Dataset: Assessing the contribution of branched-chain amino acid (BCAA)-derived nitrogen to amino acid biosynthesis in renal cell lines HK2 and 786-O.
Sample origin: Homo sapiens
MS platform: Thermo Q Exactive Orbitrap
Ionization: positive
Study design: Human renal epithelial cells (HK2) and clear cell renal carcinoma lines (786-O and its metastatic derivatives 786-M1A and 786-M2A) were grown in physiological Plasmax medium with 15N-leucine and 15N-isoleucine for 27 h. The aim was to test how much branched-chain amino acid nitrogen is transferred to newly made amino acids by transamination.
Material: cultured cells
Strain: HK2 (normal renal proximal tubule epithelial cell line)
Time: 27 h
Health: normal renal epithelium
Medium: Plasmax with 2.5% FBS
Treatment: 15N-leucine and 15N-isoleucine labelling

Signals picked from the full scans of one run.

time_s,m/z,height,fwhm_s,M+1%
171,139.050,1.3e5,13,-
171,462.145,9.6e4,34,-
171,98.023,8.6e4,13,-
173,184.096,7.0e5,18,-
173,98.984,5.9e5,11,-
173,221.115,3.7e5,17,-
173,258.073,3.7e5,19,-
173,233.151,3.2e5,13,-
173,453.186,3.1e5,15,-
173,461.208,2.9e5,9,-
173,173.080,2.8e5,14,-
173,264.081,2.6e5,17,-
173,90.055,2.6e5,13,-
173,150.112,2.1e5,22,-
173,147.983,1.8e5,127,-
173,85.027,1.8e5,12,-
173,91.053,1.3e5,15,-
173,214.099,1.2e5,8,-
173,270.180,9.6e4,36,-
174,324.090,8.0e5,16,9
174,246.113,3.2e5,16,-
174,309.325,2.2e5,21,-
174,264.158,1.4e5,92,-
174,304.073,1.3e5,17,-
174,212.104,1.2e5,36,-
174,323.180,1.1e5,14,-
174,600.466,9.8e4,8,-
175,370.044,1.3e5,13,-
175,200.200,1.0e5,38,-
177,109.076,1.0e5,18,-
177,88.050,8.6e4,38,-
178,323.094,1.6e5,19,-
178,103.086,9.6e4,27,-
179,305.123,1.0e6,18,17
179,274.164,4.3e5,13,17
179,132.065,3.8e5,16,-
179,212.083,1.1e5,16,-
179,237.169,9.8e4,27,-
180,142.086,2.2e5,22,-
180,122.081,9.4e4,43,-
182,88.075,6.8e5,43,-
182,316.187,9.9e4,27,-
183,267.076,4.4e5,14,-
183,187.057,2.9e5,19,-
184,98.984,6.0e5,13,-
184,198.087,4.2e5,17,-
184,182.102,3.9e5,15,-
184,276.179,3.2e5,14,-
184,103.955,2.8e5,138,-
184,171.076,2.6e5,17,-
184,348.325,1.9e5,21,22
184,227.084,1.3e5,12,-
184,139.050,1.2e5,17,-
184,212.105,1.2e5,22,-
184,350.986,9.1e4,30,-
186,165.075,3.6e5,17,-
186,277.198,1.1e5,41,-
187,269.100,3.1e5,14,-
187,215.163,9.0e4,39,-
188,340.880,8.7e4,23,-
190,200.091,9.4e4,19,-
191,98.984,5.7e5,6,-
191,168.945,1.9e5,53,-
191,212.084,1.2e5,30,-
191,120.065,1.2e5,14,-
191,193.094,1.1e5,27,-
192,234.917,3.6e5,57,-
192,162.075,3.4e5,21,-
192,281.294,1.5e5,26,-
192,156.065,1.5e5,20,-
192,144.927,1.2e5,31,-
192,112.050,1.1e5,22,-
193,114.055,3.6e5,9,-
195,310.234,3.4e5,91,-
195,274.909,2.0e5,35,-
195,144.065,1.5e5,23,-
195,176.091,1.4e5,35,-
195,223.096,1.3e5,68,-
195,338.265,9.4e4,20,-
196,146.117,2.6e5,9,-
196,129.127,1.0e5,32,-
197,226.068,1.1e5,13,-
197,260.148,1.1e5,15,-
199,136.061,8.3e5,9,-
199,345.085,2.9e5,17,20
199,139.050,9.4e4,8,-
200,141.065,4.7e5,22,-
200,96.044,4.2e5,12,-
200,137.058,1.5e5,9,-
200,138.054,1.3e5,12,-
200,230.138,1.2e5,34,-
200,186.075,8.7e4,12,-
201,126.066,1.7e5,12,-
201,128.143,1.0e5,59,-
202,452.393,2.4e5,122,-
202,97.039,1.1e5,35,-
202,218.152,1.1e5,8,-
202,333.187,1.0e5,26,-
204,114.061,1.1e6,5,-
204,137.051,3.3e5,15,-
204,239.148,1.5e5,32,-
204,307.142,1.2e5,15,-
205,114.071,8.6e5,8,-
205,114.078,7.2e5,10,-
205,114.100,4.1e5,6,-
205,114.072,3.9e5,8,-
205,152.021,3.6e5,15,-
205,114.060,3.3e5,13,-
205,114.073,2.8e5,8,-
205,114.031,1.9e5,11,-
205,219.136,1.3e5,13,-
205,219.012,9.2e4,8,-
206,139.017,4.2e5,104,-
206,352.196,3.3e5,13,13
206,228.121,3.1e5,10,-
206,86.071,2.1e5,12,-
206,137.045,1.7e5,10,-
206,138.066,1.4e5,119,-
206,187.999,1.2e5,38,-
206,289.046,1.2e5,9,-
206,235.153,9.2e4,35,-
208,146.117,7.7e5,14,-
208,177.074,5.9e5,17,-
208,325.153,4.3e5,19,18
208,217.014,2.4e5,10,-
208,155.092,2.2e5,9,-
208,440.065,2.2e5,12,-
208,218.129,1.8e5,15,-
208,442.062,1.3e5,14,-
208,218.104,1.0e5,11,-
209,98.984,6.3e5,18,-
209,242.157,2.1e5,80,-
209,227.113,1.1e5,17,-
209,483.407,1.1e5,13,-
209,147.114,9.7e4,5,-
209,188.127,8.9e4,34,-
210,114.098,2.8e5,9,-
210,275.257,1.5e5,43,-
210,236.112,1.3e5,103,-
210,137.068,1.2e5,7,-
210,228.268,1.1e5,44,-
212,114.080,4.2e5,12,-
212,158.117,1.5e5,13,-
212,170.096,1.1e5,39,-
213,229.154,2.8e5,15,-
213,114.034,1.4e5,5,-
213,144.138,1.3e5,23,-
213,137.078,9.6e4,13,-
213,277.183,9.0e4,16,-
214,254.993,1.1e5,13,-
214,138.091,1.1e5,12,-
214,302.304,9.8e4,12,-
215,237.086,1.4e5,13,-
215,300.288,1.1e5,14,-
215,166.143,1.0e5,18,-
217,98.984,5.9e5,6,-
217,158.092,1.3e5,13,-
218,250.042,2.8e5,15,-
218,131.049,2.4e5,6,-
218,239.148,1.8e5,52,-
218,316.013,1.4e5,15,-
218,139.050,1.1e5,9,-
218,404.216,1.0e5,10,-
218,330.058,9.3e4,15,-
218,172.152,9.1e4,14,-
218,320.293,9.0e4,28,-
218,168.122,8.7e4,79,-
219,103.054,1.1e6,12,-
219,207.112,6.5e5,13,12
219,276.179,6.3e5,17,-
219,118.065,3.8e5,15,-
219,190.086,2.7e5,12,-
219,118.049,2.6e5,18,-
219,149.059,2.5e5,14,-
219,144.080,2.4e5,13,-
219,107.049,1.7e5,15,-
219,137.080,1.6e5,7,-
219,212.084,1.6e5,24,-
219,212.086,1.3e5,18,-
219,315.157,1.2e5,19,-
219,421.136,1.2e5,9,-
219,281.139,1.1e5,12,-
219,492.085,1.1e5,12,-
220,210.049,3.6e5,13,-
220,246.132,2.2e5,15,-
220,167.083,1.9e5,12,-
220,212.127,1.3e5,17,-
220,149.107,9.1e4,17,-
220,494.082,8.8e4,14,-
222,212.105,1.4e5,22,-
222,213.093,1.2e5,22,-
222,166.076,1.2e5,13,-
222,215.093,9.6e4,23,-
223,98.984,6.5e5,21,-
223,195.087,2.6e5,32,-
223,137.080,1.8e5,6,-
223,120.085,1.2e5,14,-
223,104.057,1.1e5,13,-
223,342.201,9.4e4,27,-
225,228.097,3.7e5,23,-
